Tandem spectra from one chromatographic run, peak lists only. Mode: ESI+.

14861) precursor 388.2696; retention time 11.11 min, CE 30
>30%: [71.1908	88.1120	118.2160	154.2252	292.0815	337.8781]

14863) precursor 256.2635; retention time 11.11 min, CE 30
>30%: [256.2630]
10-30%: [54.3661	148.5621	156.7041	205.0439]

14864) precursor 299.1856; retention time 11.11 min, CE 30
>30%: [50.9518	58.1024	92.1492	199.6436	257.8640]

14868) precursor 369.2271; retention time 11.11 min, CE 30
>30%: [104.4255	137.7348	227.9905]

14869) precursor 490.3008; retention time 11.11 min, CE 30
>30%: [54.7983	58.1168	67.5583	100.7841	101.0043	391.0191]

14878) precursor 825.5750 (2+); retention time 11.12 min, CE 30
>30%: [184.0731	186.0787]
10-30%: [185.0781	187.0825	659.5077]
<10%: [176.9228	518.3578]

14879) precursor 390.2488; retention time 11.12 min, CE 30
>30%: [149.0230]
10-30%: [55.0163	71.0855	280.8242	370.1629]

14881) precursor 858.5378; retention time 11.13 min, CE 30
>30%: [162.9557	799.4762]
10-30%: [93.8781	100.9693]

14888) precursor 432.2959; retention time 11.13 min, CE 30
>30%: [88.1122	99.9491	119.0533	321.9861]

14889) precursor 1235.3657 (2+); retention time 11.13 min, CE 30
>30%: [184.0744	366.8361]
10-30%: [554.2756	1145.3208]

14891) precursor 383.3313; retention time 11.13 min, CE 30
>30%: [76.6004	184.4035	197.3948	247.2441	383.3279]
10-30%: [59.4773	72.5341	288.9435]

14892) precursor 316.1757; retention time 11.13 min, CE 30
>30%: [83.7871	166.9927	208.0602]

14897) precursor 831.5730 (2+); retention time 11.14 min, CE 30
>30%: [184.0733]
10-30%: [185.0771	353.7696	649.5067	660.5061	661.5001	662.5203	773.4929	1196.8726]

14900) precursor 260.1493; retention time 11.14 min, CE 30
>30%: [66.4735	68.4283	107.2330	166.5650]

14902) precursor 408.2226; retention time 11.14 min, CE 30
>30%: [74.9477	158.0075	212.9373	295.3477]

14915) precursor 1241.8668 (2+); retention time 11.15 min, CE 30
>30%: [184.0732	659.4989	660.5004	842.5627	843.5736]
10-30%: [636.5058	783.4886]

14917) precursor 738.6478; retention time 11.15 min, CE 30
>30%: [184.0732]
<10%: [184.0950	243.0727	477.1124]

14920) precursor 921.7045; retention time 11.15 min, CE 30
>30%: [104.8815	139.3341	142.8516	166.3733	175.7722	184.0734]

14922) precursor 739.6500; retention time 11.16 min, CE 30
>30%: [184.0732	599.5024]
10-30%: [185.0763]
<10%: [146.8587	332.1487]

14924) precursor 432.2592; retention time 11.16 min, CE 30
>30%: [71.0347	88.1120	99.0436	113.0600	374.1047]

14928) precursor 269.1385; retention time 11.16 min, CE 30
>30%: [55.9640	63.6540	111.0531	212.1376]

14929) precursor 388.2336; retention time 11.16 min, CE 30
>30%: [63.7584	74.8451	74.9846	88.1118	114.1639	352.2535]

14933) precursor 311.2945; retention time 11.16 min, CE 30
>30%: [58.3397	91.5719	148.6226	167.7101]

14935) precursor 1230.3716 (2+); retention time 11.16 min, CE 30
>30%: [184.0738	635.4940]
10-30%: [212.2361	817.6806	2344.1001]

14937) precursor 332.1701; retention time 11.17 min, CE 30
>30%: [68.9526	88.1125	202.1929	217.8011	311.0477]

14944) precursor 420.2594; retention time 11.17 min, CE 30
>30%: [67.9917	88.1124	131.9587	132.1495	295.3334]

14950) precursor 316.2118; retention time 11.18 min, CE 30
>30%: [55.0487	79.0164	88.1118	284.8839]

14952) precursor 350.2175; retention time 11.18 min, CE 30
>30%: [69.6628	94.0337	95.4831	341.3419]

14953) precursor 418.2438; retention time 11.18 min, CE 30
>30%: [58.4807	77.3950	88.1120	88.1811	138.3844	231.3757	253.5170	319.8324]

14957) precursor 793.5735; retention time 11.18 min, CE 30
>30%: [146.9820	184.0731	577.5165	610.4919]
10-30%: [336.2432	561.5461	602.1780]

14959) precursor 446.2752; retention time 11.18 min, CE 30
>30%: [57.9888	88.1120	105.0974	166.1354]

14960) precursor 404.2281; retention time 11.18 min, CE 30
>30%: [69.0890	88.1119	95.0866	104.9268	234.9297]

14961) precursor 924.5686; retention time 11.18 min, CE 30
>30%: [146.9817	184.0732	376.7512	625.0027	659.5016	842.5680]
10-30%: [202.7971	356.8958	404.9189	692.3965]

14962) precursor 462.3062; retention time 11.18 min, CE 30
>30%: [54.6570	60.3518	75.5961	88.1121	89.7400	163.1283	163.1637	188.7239]

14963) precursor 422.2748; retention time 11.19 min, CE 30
>30%: [67.0871	84.8520	91.2654	148.8580	182.4729]

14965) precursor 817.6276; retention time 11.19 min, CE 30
>30%: [146.9817	184.0733	635.5021	759.4869]
10-30%: [86.0965	613.5134]
<10%: [185.0774	397.4180	411.2526	644.1891]

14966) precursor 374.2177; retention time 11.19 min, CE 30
>30%: [52.8404	53.1620	60.7017	83.8024	88.1120	120.0238	121.3319	157.7754	164.4880	351.0581]

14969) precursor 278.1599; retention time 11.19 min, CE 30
>30%: [57.6891	61.4649	65.3061	97.0652	115.0755	149.0231]

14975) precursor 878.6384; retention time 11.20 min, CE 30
>30%: [184.0732]
<10%: [326.0999	538.1581	820.5891]

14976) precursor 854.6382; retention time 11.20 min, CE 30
>30%: [184.0732]
<10%: [185.0789	646.5199	647.5930	687.7293	796.5858]

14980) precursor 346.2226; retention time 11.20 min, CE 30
>30%: [52.7172	87.1729	106.5252	327.8127]

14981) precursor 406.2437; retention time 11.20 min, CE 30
>30%: [59.6240	63.1013	76.7711	78.7742	81.3255	92.0258	160.0245]

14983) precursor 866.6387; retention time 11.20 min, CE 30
>30%: [184.0735]
10-30%: [119.9240	327.2863	596.6577]

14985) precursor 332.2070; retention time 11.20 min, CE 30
>30%: [68.0542	193.1556	277.1225	309.8856]

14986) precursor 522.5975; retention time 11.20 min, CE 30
>30%: [85.8927	109.1013	268.0938	522.6033]

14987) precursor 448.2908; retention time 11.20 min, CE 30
>30%: [51.1428	53.8833	71.7939	77.9628	78.5230	88.1121	96.5129	122.9638]

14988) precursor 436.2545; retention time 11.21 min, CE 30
>30%: [51.9805	79.0357	104.9747	149.0240	156.9992	297.9395]

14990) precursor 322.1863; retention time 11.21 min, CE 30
>30%: [62.0534	181.0119	235.0023	255.8374	278.9554]

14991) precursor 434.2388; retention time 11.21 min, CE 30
>30%: [54.5624	60.0252	65.4704	72.7795	136.7110]

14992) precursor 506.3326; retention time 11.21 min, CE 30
>30%: [77.5496	99.0446	300.5778	312.5708]

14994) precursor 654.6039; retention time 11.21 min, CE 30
>30%: [283.2646	297.2802	654.6013]
10-30%: [393.2387]

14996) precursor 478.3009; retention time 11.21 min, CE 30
>30%: [88.1118]
10-30%: [106.0340	270.7072	332.1081	423.9618]

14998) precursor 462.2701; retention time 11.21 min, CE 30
>30%: [88.1119	91.3146	445.3689]

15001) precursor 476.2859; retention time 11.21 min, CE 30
>30%: [60.8319	88.2096	107.4792	128.2265]

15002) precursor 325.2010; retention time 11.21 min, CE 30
>30%: [66.1851	109.1015]

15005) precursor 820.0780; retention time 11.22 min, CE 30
>30%: [184.0733]
<10%: [86.0963	124.9997	146.9816	636.5046	760.4968]

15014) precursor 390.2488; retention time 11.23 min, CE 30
>30%: [149.0231]
10-30%: [57.0697	167.0106	167.0334	311.0437]

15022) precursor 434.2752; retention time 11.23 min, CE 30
>30%: [99.0440	108.9478]

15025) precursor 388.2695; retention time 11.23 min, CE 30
>30%: [63.8205	88.1120	111.4296	116.7331	134.4456]

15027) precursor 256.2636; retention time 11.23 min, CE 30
>30%: [256.2639]
10-30%: [117.5764	220.6507	243.1780]

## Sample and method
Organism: Caenorhabditis elegans
MS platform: Thermo Orbitrap ID-X Tribrid
Time: day 1 adult
Material: whole worms (day 1 adults)
Genotype: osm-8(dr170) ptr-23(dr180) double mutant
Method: positive mode lipidomics, C18
Medium: NGM plates with OP50, 51 mM NaCl
This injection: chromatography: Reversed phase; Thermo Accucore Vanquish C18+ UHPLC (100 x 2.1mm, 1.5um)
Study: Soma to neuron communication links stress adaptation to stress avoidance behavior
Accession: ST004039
